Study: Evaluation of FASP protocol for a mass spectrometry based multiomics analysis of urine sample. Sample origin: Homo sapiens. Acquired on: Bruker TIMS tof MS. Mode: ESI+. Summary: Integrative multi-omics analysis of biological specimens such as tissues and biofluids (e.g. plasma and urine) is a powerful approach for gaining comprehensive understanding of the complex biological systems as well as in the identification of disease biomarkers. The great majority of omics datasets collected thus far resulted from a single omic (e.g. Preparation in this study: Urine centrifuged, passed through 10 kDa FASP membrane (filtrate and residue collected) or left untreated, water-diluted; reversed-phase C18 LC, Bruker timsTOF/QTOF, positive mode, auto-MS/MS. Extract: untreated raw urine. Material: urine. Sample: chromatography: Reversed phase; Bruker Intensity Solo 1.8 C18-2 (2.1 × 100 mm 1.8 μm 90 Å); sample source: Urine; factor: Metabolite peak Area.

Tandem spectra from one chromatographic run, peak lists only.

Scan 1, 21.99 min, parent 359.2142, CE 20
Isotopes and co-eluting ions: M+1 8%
peak 359.214 / 100
peak 192.912 / 81
peak 53.002 / 70
peak 186.889 / 65
peak 149.905 / 47
peak 219.839 / 44
peak 171.980 / 36
peak 55.933 / 28
peak 209.937 / 28
peak 295.912 / 25
peak 88.907 / 11
peak 121.072 / 11
peak 129.974 / 11
peak 166.850 / 11

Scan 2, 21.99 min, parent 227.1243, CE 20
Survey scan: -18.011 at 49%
peak 65.954 / 100
peak 137.064 / 100
peak 175.003 / 100
peak 203.251 / 100

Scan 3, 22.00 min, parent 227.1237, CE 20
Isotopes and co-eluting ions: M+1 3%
peak 45.033 / 100
peak 55.052 / 29
peak 132.901 / 19
peak 182.897 / 5
peak 188.006 / 5
peak 189.103 / 5
peak 222.270 / 5

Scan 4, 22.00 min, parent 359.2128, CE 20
peak 56.057 / 100
peak 359.216 / 86
peak 215.015 / 66
peak 290.200 / 29
peak 42.060 / 26
peak 110.998 / 26
peak 140.832 / 26
peak 187.774 / 26
peak 205.791 / 26
peak 214.747 / 26
peak 223.847 / 26
peak 229.001 / 26
peak 304.784 / 26
peak 320.996 / 26

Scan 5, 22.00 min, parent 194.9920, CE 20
peak 44.711 / 100
peak 53.120 / 100
peak 54.409 / 100
peak 58.607 / 100
peak 79.855 / 100
peak 136.711 / 100
peak 164.402 / 100
peak 190.289 / 100
peak 191.457 / 100

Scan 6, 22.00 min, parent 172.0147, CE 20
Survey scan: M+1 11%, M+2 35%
peak 55.933 / 100
peak 83.078 / 92
peak 40.040 / 25
peak 90.862 / 25
peak 95.966 / 25
peak 117.107 / 25

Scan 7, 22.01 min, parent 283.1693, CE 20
peak 45.032 / 100
peak 73.027 / 46
peak 55.054 / 40
peak 57.069 / 37
peak 41.042 / 37
peak 237.095 / 31
peak 84.958 / 30
peak 83.085 / 28
peak 114.957 / 25
peak 45.047 / 24
peak 57.940 / 24
peak 133.084 / 23
peak 223.165 / 22
peak 115.052 / 15

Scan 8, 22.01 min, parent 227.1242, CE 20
peak 45.036 / 100
peak 44.054 / 67
peak 165.901 / 62
peak 55.933 / 54
peak 202.954 / 44
peak 160.922 / 41
peak 47.002 / 11
peak 79.897 / 11
peak 147.135 / 11
peak 219.190 / 11

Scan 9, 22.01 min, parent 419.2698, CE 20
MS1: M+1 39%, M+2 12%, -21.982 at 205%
peak 419.270 / 100
peak 184.993 / 26
peak 360.964 / 19
peak 149.950 / 15
peak 61.038 / 15
peak 52.901 / 5
peak 103.141 / 5
peak 120.034 / 5
peak 163.814 / 5
peak 209.851 / 5
peak 238.897 / 5
peak 242.078 / 5
peak 262.890 / 5
peak 357.172 / 5

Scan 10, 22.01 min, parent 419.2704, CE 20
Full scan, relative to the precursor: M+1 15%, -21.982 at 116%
peak 419.271 / 100
peak 268.843 / 36
peak 308.354 / 36
peak 229.020 / 33
peak 94.937 / 8
peak 158.911 / 8
peak 173.062 / 8
peak 192.869 / 8
peak 309.986 / 8
peak 327.699 / 8
peak 357.119 / 8

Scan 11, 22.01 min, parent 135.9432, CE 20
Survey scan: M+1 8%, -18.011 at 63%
peak 48.077 / 100
peak 49.068 / 100
peak 51.933 / 100
peak 100.083 / 100
peak 103.080 / 100
peak 105.078 / 100

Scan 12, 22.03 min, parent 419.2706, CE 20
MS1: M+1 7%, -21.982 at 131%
peak 419.270 / 100
peak 217.859 / 51
peak 303.889 / 36
peak 316.909 / 36
peak 297.897 / 35
peak 292.775 / 33
peak 317.844 / 30
peak 40.904 / 9
peak 74.076 / 9
peak 101.049 / 9
peak 148.158 / 9
peak 163.151 / 9
peak 212.996 / 9
peak 249.825 / 9

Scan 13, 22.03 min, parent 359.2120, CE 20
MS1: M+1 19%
peak 241.978 / 100
peak 301.099 / 79
peak 174.899 / 59
peak 174.992 / 51
peak 301.036 / 49
peak 257.935 / 47
peak 341.300 / 35
peak 124.965 / 31
peak 75.885 / 13
peak 112.964 / 13
peak 115.026 / 13
peak 118.838 / 13
peak 143.842 / 13
peak 211.901 / 13

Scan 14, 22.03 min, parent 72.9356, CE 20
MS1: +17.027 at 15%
peak 55.933 / 100
peak 52.754 / 8
peak 61.107 / 8
peak 65.824 / 8
peak 68.414 / 8

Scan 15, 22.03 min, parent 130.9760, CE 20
peak 56.660 / 100
peak 83.684 / 100
peak 85.386 / 100
peak 86.924 / 100
peak 99.383 / 100
peak 122.906 / 100

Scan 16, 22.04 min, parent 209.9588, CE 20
peak 70.064 / 100
peak 44.963 / 76
peak 185.944 / 40
peak 106.906 / 21
peak 125.051 / 21

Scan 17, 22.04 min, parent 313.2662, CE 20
peak 43.056 / 100
peak 177.909 / 83
peak 208.957 / 80
peak 260.913 / 54
peak 313.268 / 34
peak 133.946 / 22
peak 171.844 / 22
peak 186.889 / 22
peak 258.025 / 22
peak 308.240 / 22

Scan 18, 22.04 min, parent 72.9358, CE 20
peak 55.933 / 100
peak 49.697 / 12
peak 52.010 / 12
peak 53.979 / 12
peak 63.456 / 12

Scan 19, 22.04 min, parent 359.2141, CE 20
peak 229.924 / 100
peak 271.015 / 88
peak 359.211 / 75
peak 300.009 / 73
peak 174.877 / 71
peak 232.001 / 58
peak 137.090 / 17
peak 143.859 / 17
peak 172.125 / 17
peak 197.094 / 17
peak 205.052 / 17
peak 272.709 / 17
peak 279.783 / 17
peak 310.047 / 17

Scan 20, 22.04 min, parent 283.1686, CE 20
peak 45.033 / 100
peak 43.055 / 35
peak 119.941 / 30
peak 211.131 / 30
peak 41.050 / 26
peak 69.073 / 26
peak 185.189 / 22
peak 62.042 / 20
peak 129.373 / 15
peak 55.054 / 15
peak 105.129 / 6
peak 44.069 / 5
peak 58.463 / 5
peak 66.520 / 5

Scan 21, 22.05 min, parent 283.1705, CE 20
peak 45.033 / 100
peak 43.053 / 25
peak 46.036 / 18
peak 89.057 / 17
peak 41.039 / 15
peak 41.057 / 14
peak 57.068 / 12
peak 223.041 / 11
peak 186.979 / 10
peak 241.049 / 10
peak 206.197 / 10
peak 191.914 / 9
peak 243.096 / 9
peak 55.053 / 6

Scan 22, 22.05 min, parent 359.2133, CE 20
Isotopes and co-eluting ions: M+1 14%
peak 359.215 / 100
peak 133.083 / 91
peak 239.897 / 70
peak 72.936 / 69
peak 260.920 / 50
peak 170.914 / 41
peak 41.009 / 17
peak 91.076 / 17
peak 101.057 / 17
peak 120.896 / 17
peak 170.873 / 17
peak 174.077 / 17
peak 204.998 / 17
peak 243.820 / 17

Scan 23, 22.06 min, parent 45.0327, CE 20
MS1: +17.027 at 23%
peak 40.623 / 100

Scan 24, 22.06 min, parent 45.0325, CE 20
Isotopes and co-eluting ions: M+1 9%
peak 43.309 / 100

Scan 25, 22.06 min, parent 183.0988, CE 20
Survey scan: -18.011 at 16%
peak 98.999 / 100
peak 128.841 / 29
peak 145.978 / 29
peak 146.099 / 29
peak 172.071 / 29
peak 172.153 / 29

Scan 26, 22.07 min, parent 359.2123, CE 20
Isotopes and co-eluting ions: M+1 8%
peak 192.129 / 100
peak 305.882 / 74
peak 341.283 / 70
peak 342.306 / 52
peak 164.870 / 50
peak 253.986 / 50
peak 187.892 / 48
peak 51.060 / 18
peak 83.868 / 18
peak 86.915 / 18
peak 89.029 / 18
peak 89.067 / 18
peak 157.878 / 18
peak 176.186 / 18

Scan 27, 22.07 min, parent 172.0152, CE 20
peak 87.970 / 100
peak 154.119 / 89
peak 79.048 / 25
peak 94.054 / 25

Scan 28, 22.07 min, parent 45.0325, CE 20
peak 43.273 / 100

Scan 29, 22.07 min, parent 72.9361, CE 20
peak 55.932 / 100
peak 43.234 / 9
peak 57.458 / 9
peak 57.610 / 9

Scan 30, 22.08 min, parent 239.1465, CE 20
peak 45.033 / 100
peak 71.942 / 20
peak 144.041 / 18
peak 49.944 / 9
peak 68.779 / 3
peak 141.968 / 3
peak 49.527 / 2
peak 63.245 / 2
peak 73.630 / 2
peak 74.553 / 2
peak 81.970 / 2
peak 85.247 / 2
peak 99.762 / 2
peak 101.160 / 2

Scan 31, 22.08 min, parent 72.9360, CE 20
peak 55.933 / 100
peak 72.936 / 61
peak 45.565 / 5
peak 47.606 / 5
peak 60.345 / 5
peak 65.924 / 5

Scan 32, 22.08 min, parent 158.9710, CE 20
peak 56.941 / 100
peak 70.958 / 25
peak 71.953 / 12
peak 54.946 / 10
peak 55.979 / 10
peak 117.945 / 10
peak 59.048 / 9
peak 55.933 / 6

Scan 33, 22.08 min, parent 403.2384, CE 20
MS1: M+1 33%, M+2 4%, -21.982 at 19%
peak 403.242 / 100
peak 205.052 / 80
peak 290.829 / 39
peak 48.927 / 13
peak 58.954 / 13
peak 77.112 / 13
peak 133.089 / 13
peak 152.828 / 13
peak 219.863 / 13
peak 257.268 / 13
peak 316.395 / 13
peak 342.777 / 13

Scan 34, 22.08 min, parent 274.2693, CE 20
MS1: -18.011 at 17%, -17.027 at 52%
peak 274.272 / 100
peak 57.067 / 51
peak 55.938 / 45
peak 152.930 / 45
peak 41.038 / 45
peak 158.972 / 42
peak 167.986 / 41
peak 56.940 / 36
peak 210.872 / 34
peak 154.904 / 31
peak 200.852 / 28
peak 72.934 / 27
peak 213.986 / 27
peak 256.250 / 25

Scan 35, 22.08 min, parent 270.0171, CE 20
peak 160.908 / 100
peak 45.032 / 81
peak 214.025 / 57
peak 150.932 / 53
peak 81.069 / 49
peak 113.986 / 46
peak 132.902 / 39
peak 254.246 / 39
peak 196.921 / 38
peak 134.921 / 35
peak 241.086 / 35
peak 182.902 / 26
peak 96.015 / 12
peak 105.030 / 12

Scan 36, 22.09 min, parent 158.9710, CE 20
peak 56.941 / 100
peak 70.955 / 25
peak 53.938 / 18
peak 55.934 / 13
peak 59.047 / 13
peak 54.946 / 12
peak 148.984 / 12
peak 56.964 / 9
peak 72.936 / 7
peak 57.933 / 6
peak 72.035 / 4
peak 123.073 / 2

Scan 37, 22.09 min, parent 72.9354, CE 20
peak 55.933 / 100
peak 55.945 / 21
peak 72.936 / 15
peak 45.032 / 8
peak 42.117 / 4
peak 43.259 / 4
peak 55.193 / 4
peak 62.849 / 4
peak 67.312 / 4

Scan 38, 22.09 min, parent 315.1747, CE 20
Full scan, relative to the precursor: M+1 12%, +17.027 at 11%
peak 118.939 / 100
peak 45.032 / 97
peak 58.036 / 88
peak 130.906 / 84
peak 61.038 / 83
peak 184.918 / 72
peak 55.052 / 70
peak 246.955 / 67
peak 132.910 / 59
peak 227.943 / 56
peak 132.900 / 50
peak 255.938 / 42
peak 195.946 / 34
peak 207.963 / 33

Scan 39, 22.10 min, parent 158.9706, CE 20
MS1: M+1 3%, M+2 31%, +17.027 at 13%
peak 56.941 / 100
peak 55.933 / 21
peak 70.957 / 11
peak 59.048 / 10
peak 53.938 / 4
peak 41.055 / 2
peak 42.931 / 2
peak 87.055 / 2
peak 113.988 / 2
peak 137.834 / 2

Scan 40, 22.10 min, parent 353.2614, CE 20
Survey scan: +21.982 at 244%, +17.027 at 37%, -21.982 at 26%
peak 41.038 / 100
peak 203.946 / 49
peak 61.039 / 41
peak 162.021 / 40
peak 295.188 / 30
peak 287.897 / 20
peak 60.001 / 10
peak 62.969 / 10
peak 67.891 / 10
peak 228.741 / 10
peak 279.174 / 10
peak 281.155 / 10
peak 302.204 / 10

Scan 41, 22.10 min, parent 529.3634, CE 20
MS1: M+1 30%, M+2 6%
peak 315.170 / 100
peak 393.865 / 88
peak 243.815 / 61
peak 443.363 / 57
peak 404.226 / 55
peak 45.039 / 52
peak 315.188 / 30
peak 291.228 / 27
peak 52.999 / 13
peak 92.987 / 13
peak 245.893 / 13
peak 302.718 / 13
peak 316.737 / 13
peak 342.708 / 13

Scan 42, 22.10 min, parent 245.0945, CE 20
peak 217.819 / 100
peak 71.095 / 91
peak 67.054 / 89
peak 205.928 / 85
peak 204.978 / 72
peak 90.901 / 64
peak 41.938 / 17
peak 109.082 / 17
peak 163.131 / 17
peak 168.135 / 17

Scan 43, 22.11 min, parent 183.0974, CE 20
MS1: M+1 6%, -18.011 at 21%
peak 56.963 / 100
peak 55.905 / 20
peak 108.075 / 20
peak 144.879 / 20

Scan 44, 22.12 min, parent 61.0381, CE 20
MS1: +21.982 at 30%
peak 43.983 / 100
peak 50.202 / 17
peak 52.853 / 17
peak 54.718 / 17
peak 57.699 / 17

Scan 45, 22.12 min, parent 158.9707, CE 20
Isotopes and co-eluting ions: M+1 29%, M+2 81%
peak 56.941 / 100
peak 43.019 / 29
peak 71.989 / 6
peak 129.085 / 6

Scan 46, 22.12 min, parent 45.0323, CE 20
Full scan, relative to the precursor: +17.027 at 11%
peak 45.396 / 100

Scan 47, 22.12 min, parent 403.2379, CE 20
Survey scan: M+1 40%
peak 403.241 / 100
peak 207.109 / 46
peak 282.841 / 44
peak 320.371 / 40
peak 270.785 / 31
peak 228.040 / 18
peak 44.965 / 10
peak 162.874 / 10
peak 189.994 / 10
peak 307.076 / 10
peak 354.190 / 10
peak 382.314 / 10

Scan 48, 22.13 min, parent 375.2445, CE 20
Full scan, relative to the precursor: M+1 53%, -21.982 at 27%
peak 375.242 / 100
peak 278.987 / 10
peak 55.933 / 9
peak 153.930 / 9
peak 249.105 / 5
peak 99.104 / 2
peak 132.115 / 2
peak 175.986 / 2
peak 183.140 / 2
peak 191.044 / 2
peak 195.234 / 2
peak 210.156 / 2
peak 218.167 / 2
peak 261.810 / 2

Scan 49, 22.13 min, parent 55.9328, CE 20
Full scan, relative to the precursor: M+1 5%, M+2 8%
peak 55.933 / 100
peak 42.892 / 6

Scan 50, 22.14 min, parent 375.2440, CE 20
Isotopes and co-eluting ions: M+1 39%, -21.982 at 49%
peak 375.244 / 100
peak 83.009 / 15
peak 155.971 / 13
peak 149.904 / 11
peak 257.883 / 8
peak 164.870 / 7
peak 80.957 / 3
peak 110.152 / 3
peak 131.091 / 3
peak 148.036 / 3
peak 220.245 / 3
peak 303.934 / 3
peak 326.130 / 3
peak 344.858 / 3

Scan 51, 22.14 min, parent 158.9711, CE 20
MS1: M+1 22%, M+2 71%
peak 56.941 / 100
peak 98.899 / 20
peak 70.958 / 15
peak 72.937 / 14
peak 141.894 / 4

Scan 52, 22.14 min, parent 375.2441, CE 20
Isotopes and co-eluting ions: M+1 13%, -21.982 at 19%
peak 375.245 / 100
peak 310.892 / 12
peak 174.974 / 11
peak 309.840 / 8
peak 317.256 / 8
peak 80.043 / 3
peak 55.980 / 3
peak 77.915 / 3
peak 97.105 / 3
peak 154.156 / 3
peak 165.149 / 3
peak 182.126 / 3
peak 184.852 / 3
peak 193.922 / 3

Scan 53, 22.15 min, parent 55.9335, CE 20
peak 55.934 / 100
peak 41.905 / 5
peak 49.242 / 5
peak 52.946 / 5
peak 54.189 / 5

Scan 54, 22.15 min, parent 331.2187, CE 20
peak 55.933 / 100
peak 331.221 / 93
peak 43.056 / 45
peak 174.919 / 37
peak 256.983 / 36
peak 194.937 / 30
peak 226.960 / 28
peak 102.946 / 27
peak 55.053 / 27
peak 130.970 / 27
peak 58.073 / 25
peak 193.986 / 23
peak 120.955 / 22
peak 132.903 / 22

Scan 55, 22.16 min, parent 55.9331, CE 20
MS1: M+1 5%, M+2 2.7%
peak 55.934 / 100
peak 45.351 / 8

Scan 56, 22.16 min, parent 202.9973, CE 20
peak 56.941 / 100
peak 72.938 / 75
peak 135.944 / 75
peak 55.932 / 64
peak 56.959 / 46
peak 112.878 / 12
peak 113.151 / 12
peak 134.950 / 12
peak 163.875 / 12

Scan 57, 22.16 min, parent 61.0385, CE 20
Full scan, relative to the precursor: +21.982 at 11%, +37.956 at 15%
peak 42.978 / 100
peak 44.360 / 100
peak 47.912 / 100
peak 52.219 / 100
peak 54.207 / 100

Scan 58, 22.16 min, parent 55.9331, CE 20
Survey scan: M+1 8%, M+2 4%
peak 55.933 / 100
peak 41.785 / 8
peak 52.134 / 8

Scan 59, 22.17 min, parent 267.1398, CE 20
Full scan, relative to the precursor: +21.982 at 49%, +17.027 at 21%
peak 55.933 / 100
peak 73.026 / 74
peak 43.017 / 68
peak 133.993 / 61
peak 132.901 / 51
peak 121.951 / 46
peak 70.021 / 12
peak 200.050 / 12
peak 201.221 / 12
peak 206.057 / 12
peak 219.877 / 12
peak 256.996 / 12

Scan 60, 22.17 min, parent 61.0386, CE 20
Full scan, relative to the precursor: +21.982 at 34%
peak 43.983 / 100
peak 57.648 / 26
peak 48.576 / 23
peak 56.362 / 23

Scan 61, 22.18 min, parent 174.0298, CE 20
peak 55.934 / 100
peak 41.783 / 23
peak 45.100 / 23
peak 53.414 / 23
peak 61.253 / 23
peak 64.373 / 23
peak 67.932 / 23
peak 74.152 / 23
peak 99.830 / 23
peak 120.658 / 23
peak 141.370 / 23
peak 145.613 / 23

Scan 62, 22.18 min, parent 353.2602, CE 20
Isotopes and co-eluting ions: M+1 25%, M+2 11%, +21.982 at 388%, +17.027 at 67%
peak 43.056 / 100
peak 45.035 / 88
peak 121.064 / 78
peak 128.869 / 78
peak 165.086 / 73
peak 273.938 / 57
peak 74.951 / 55
peak 118.092 / 13
peak 127.162 / 13
peak 138.855 / 13
peak 144.871 / 13
peak 146.815 / 13
peak 146.940 / 13
peak 190.862 / 13

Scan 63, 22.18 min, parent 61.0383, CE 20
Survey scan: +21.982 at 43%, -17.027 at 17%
peak 43.792 / 100
peak 44.821 / 100
peak 46.944 / 100
peak 47.966 / 100
peak 49.981 / 100
peak 54.087 / 100

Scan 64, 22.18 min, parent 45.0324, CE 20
peak 42.168 / 100
peak 42.805 / 100

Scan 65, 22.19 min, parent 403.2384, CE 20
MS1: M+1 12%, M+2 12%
peak 403.240 / 100
peak 299.070 / 45
peak 298.915 / 38
peak 125.868 / 32
peak 304.949 / 32
peak 193.861 / 31
peak 266.869 / 30
peak 353.936 / 30
peak 198.019 / 27
peak 114.962 / 24
peak 164.917 / 20
peak 55.074 / 7
peak 83.066 / 7
peak 129.101 / 7

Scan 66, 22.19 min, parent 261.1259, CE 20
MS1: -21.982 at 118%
peak 261.127 / 100
peak 56.942 / 82
peak 178.980 / 68
peak 100.937 / 57
peak 147.024 / 45
peak 159.964 / 43
peak 68.918 / 12
peak 70.969 / 12
peak 95.130 / 12
peak 104.947 / 12
peak 143.855 / 12
peak 177.871 / 12
peak 220.824 / 12
peak 240.284 / 12

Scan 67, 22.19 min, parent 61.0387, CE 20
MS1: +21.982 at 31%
peak 44.978 / 100
peak 44.263 / 36

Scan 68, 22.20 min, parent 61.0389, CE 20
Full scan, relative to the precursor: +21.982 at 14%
peak 44.016 / 100
peak 44.408 / 14
peak 48.947 / 14

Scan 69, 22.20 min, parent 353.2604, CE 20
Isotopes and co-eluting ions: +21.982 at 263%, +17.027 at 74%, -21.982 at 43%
peak 45.034 / 100
peak 71.928 / 89
peak 45.040 / 85
peak 135.078 / 76
peak 209.881 / 40
peak 186.853 / 39
peak 78.961 / 15
peak 96.941 / 15
peak 116.835 / 15
peak 179.173 / 15
peak 213.124 / 15
peak 231.971 / 15
peak 325.699 / 15
peak 327.676 / 15

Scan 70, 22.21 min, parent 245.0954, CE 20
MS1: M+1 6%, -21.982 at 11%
peak 41.038 / 100
peak 43.039 / 64
peak 178.072 / 49
peak 192.864 / 49
peak 71.917 / 12
peak 122.019 / 12
peak 207.816 / 12
peak 228.951 / 12

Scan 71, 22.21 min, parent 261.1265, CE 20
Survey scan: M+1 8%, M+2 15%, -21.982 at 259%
peak 261.127 / 100
peak 135.047 / 68
peak 56.942 / 50
peak 206.023 / 50
peak 158.964 / 49
peak 187.995 / 49
peak 164.915 / 42
peak 165.990 / 42
peak 65.947 / 12
peak 76.905 / 12
peak 117.913 / 12
peak 130.114 / 12
peak 137.064 / 12
peak 138.107 / 12

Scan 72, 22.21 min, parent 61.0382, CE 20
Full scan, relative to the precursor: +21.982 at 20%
peak 44.012 / 100
peak 40.373 / 23
peak 41.590 / 21
peak 46.875 / 21
peak 49.279 / 21
peak 52.488 / 21
peak 53.329 / 21
peak 58.079 / 21

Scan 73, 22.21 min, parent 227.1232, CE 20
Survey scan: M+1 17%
peak 53.038 / 100
peak 44.027 / 11
peak 63.089 / 11
peak 69.944 / 11
peak 88.863 / 11
peak 131.947 / 11
peak 182.936 / 11

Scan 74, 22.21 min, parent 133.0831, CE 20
peak 60.986 / 100
peak 55.934 / 74
peak 84.864 / 16
peak 87.893 / 16

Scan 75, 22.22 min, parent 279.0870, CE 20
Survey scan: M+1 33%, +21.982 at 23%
peak 56.941 / 100
peak 176.982 / 72
peak 55.933 / 67
peak 279.089 / 58
peak 100.967 / 43
peak 81.069 / 42
peak 160.988 / 41
peak 61.039 / 37
peak 70.940 / 32
peak 238.046 / 28
peak 70.957 / 27
peak 135.944 / 27
peak 188.914 / 27
peak 142.978 / 26

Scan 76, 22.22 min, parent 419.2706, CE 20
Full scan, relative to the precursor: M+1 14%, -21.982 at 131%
peak 419.271 / 100
peak 278.985 / 46
peak 285.810 / 40
peak 253.828 / 37
peak 359.208 / 36
peak 291.011 / 31
peak 217.836 / 30
peak 378.830 / 23
peak 212.932 / 21
peak 316.702 / 19
peak 318.343 / 8
peak 69.053 / 8
peak 108.888 / 8
peak 109.927 / 8

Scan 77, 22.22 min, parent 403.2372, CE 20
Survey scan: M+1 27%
peak 171.904 / 100
peak 403.238 / 67
peak 174.986 / 45
peak 143.825 / 10
peak 158.024 / 10
peak 191.072 / 10
peak 196.941 / 10
peak 225.161 / 10
peak 328.160 / 10
peak 339.222 / 10
peak 343.692 / 10
peak 371.985 / 10

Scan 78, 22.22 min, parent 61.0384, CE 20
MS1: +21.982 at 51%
peak 40.976 / 100
peak 52.825 / 100
peak 53.246 / 100
peak 54.420 / 100

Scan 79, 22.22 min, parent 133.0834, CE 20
peak 44.979 / 100
peak 45.032 / 100
peak 47.036 / 100
peak 73.020 / 20
peak 74.920 / 20
peak 94.934 / 20
peak 104.936 / 20

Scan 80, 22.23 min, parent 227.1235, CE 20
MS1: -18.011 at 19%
peak 53.037 / 100
peak 52.954 / 64
peak 76.080 / 9
peak 121.894 / 9
peak 126.914 / 9
peak 152.098 / 9
peak 157.168 / 9
peak 163.999 / 9
peak 177.055 / 9
peak 180.210 / 9
peak 185.035 / 9
peak 193.922 / 9
peak 207.811 / 9
peak 219.262 / 9

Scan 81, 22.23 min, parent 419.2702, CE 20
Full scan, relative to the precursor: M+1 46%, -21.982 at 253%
peak 419.268 / 100
peak 172.858 / 25
peak 61.038 / 22
peak 315.816 / 17
peak 372.977 / 8
peak 62.054 / 5
peak 150.926 / 5
peak 158.005 / 5
peak 166.120 / 5
peak 175.986 / 5
peak 221.072 / 5
peak 221.839 / 5
peak 231.263 / 5
peak 258.181 / 5

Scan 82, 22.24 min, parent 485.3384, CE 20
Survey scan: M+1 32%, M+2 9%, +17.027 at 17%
peak 45.033 / 100
peak 271.150 / 49
peak 372.837 / 37
peak 441.314 / 30
peak 359.196 / 28
peak 397.289 / 24
peak 315.174 / 21
peak 360.724 / 14
peak 45.058 / 6
peak 59.031 / 6
peak 60.940 / 6
peak 103.067 / 6
peak 106.089 / 6
peak 112.899 / 6

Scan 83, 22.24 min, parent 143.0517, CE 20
peak 40.970 / 100
peak 120.012 / 73
peak 56.943 / 55
peak 81.924 / 20
peak 126.939 / 20
peak 139.008 / 20

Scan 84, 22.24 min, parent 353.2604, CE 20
peak 43.054 / 100
peak 273.907 / 83
peak 236.057 / 60
peak 161.030 / 30
peak 75.894 / 17
peak 77.112 / 17
peak 86.880 / 17
peak 90.994 / 17
peak 121.064 / 17
peak 122.895 / 17
peak 135.830 / 17
peak 144.886 / 17
peak 150.016 / 17
peak 152.945 / 17

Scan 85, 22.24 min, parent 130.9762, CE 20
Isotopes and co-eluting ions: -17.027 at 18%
peak 72.935 / 100
peak 41.584 / 9
peak 41.981 / 9
peak 53.497 / 9
peak 58.388 / 9
peak 81.617 / 9
peak 85.514 / 9
peak 99.032 / 9

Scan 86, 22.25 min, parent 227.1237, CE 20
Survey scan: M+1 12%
peak 178.113 / 100
peak 132.903 / 52
peak 54.042 / 25
peak 106.052 / 16
peak 106.890 / 16
peak 107.893 / 16
peak 114.039 / 16
peak 142.118 / 16
peak 157.115 / 16
peak 162.794 / 16
peak 172.040 / 16
peak 194.058 / 16
peak 204.888 / 16

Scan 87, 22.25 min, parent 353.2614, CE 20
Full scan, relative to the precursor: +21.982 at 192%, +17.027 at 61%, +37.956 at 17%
peak 45.033 / 100
peak 121.064 / 94
peak 292.005 / 63
peak 73.031 / 61
peak 72.934 / 55
peak 199.052 / 52
peak 236.837 / 52
peak 330.031 / 45
peak 292.290 / 41
peak 294.907 / 41
peak 215.784 / 40
peak 246.950 / 40
peak 249.984 / 40
peak 61.039 / 38

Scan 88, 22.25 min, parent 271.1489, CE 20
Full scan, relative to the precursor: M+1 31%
peak 254.243 / 100
peak 132.900 / 77
peak 73.062 / 64
peak 202.953 / 38
peak 178.972 / 31
peak 55.932 / 30
peak 65.998 / 9
peak 105.904 / 9
peak 107.897 / 9
peak 112.930 / 9
peak 155.937 / 9
peak 163.993 / 9

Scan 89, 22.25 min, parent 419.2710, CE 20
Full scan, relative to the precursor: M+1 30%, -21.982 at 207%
peak 419.270 / 100
peak 179.016 / 81
peak 114.945 / 75
peak 61.040 / 59
peak 340.847 / 58
peak 123.957 / 53
peak 249.857 / 47
peak 57.916 / 15
peak 78.012 / 15
peak 132.973 / 15
peak 158.982 / 15
peak 278.004 / 15
peak 311.890 / 15
peak 312.773 / 15

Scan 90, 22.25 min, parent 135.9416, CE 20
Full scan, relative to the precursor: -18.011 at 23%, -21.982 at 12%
peak 41.321 / 100
peak 46.658 / 100
peak 48.986 / 100
peak 49.421 / 100
peak 50.050 / 100
peak 57.353 / 100
peak 60.169 / 100
peak 62.096 / 100
peak 67.963 / 100
peak 70.178 / 100
peak 79.530 / 100
peak 117.233 / 100

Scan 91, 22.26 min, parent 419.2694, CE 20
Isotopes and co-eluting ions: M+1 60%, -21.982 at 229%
peak 419.268 / 100
peak 55.934 / 25
peak 300.183 / 22
peak 176.936 / 20
peak 57.069 / 19
peak 233.933 / 17
peak 322.877 / 17
peak 145.980 / 16
peak 284.923 / 15
peak 228.904 / 14
peak 284.257 / 13
peak 159.016 / 12
peak 318.989 / 7
peak 70.081 / 4
